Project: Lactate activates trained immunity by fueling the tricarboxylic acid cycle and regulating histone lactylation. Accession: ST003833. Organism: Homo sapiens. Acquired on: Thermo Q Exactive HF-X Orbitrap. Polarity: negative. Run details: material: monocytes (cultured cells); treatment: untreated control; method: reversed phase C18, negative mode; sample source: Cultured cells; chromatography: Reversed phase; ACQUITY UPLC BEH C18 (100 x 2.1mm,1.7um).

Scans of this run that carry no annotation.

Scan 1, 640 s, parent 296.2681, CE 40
55.9473 1
59.0457 1
145.1888 1
191.8743 1
249.1945 1
296.2682 100

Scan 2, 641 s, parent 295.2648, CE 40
223.1615 1
238.1114 1
295.2650 100

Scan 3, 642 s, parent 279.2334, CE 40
279.1975 1
279.2335 100

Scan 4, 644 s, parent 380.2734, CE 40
112.0895 97
303.7982 100
363.6633 79

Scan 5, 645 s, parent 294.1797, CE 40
65.0171 3
70.8852 3
71.0140 6
121.0681 3
176.8560 3
206.1271 7
219.0991 3
220.1477 9
221.1509 51
222.1586 100
233.7979 3
236.1055 25
237.1093 69
294.1804 17

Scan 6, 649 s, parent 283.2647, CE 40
283.2649 100
283.3018 1

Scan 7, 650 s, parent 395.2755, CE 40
129.8262 59
144.0305 42
150.1609 43
154.1380 47
194.9896 42
208.9813 74
303.7960 100
303.8720 44
352.7162 45
357.7495 54

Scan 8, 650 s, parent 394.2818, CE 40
68.9415 62
99.9220 65
208.9777 94
216.1602 65
280.8983 63
293.9230 69
303.7970 100
390.8549 68

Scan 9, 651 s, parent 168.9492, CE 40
106.9123 100
122.9074 1
138.9387 3
168.9493 32

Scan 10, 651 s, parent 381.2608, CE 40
71.0355 69
73.9240 81
96.9604 74
202.7735 92
246.9489 100
248.0505 85

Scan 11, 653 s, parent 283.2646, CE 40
70.8168 1
283.2648 100

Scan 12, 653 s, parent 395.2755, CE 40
66.0301 45
67.9630 44
76.8909 40
94.0019 49
97.9161 41
111.0583 48
208.9762 78
303.7953 100
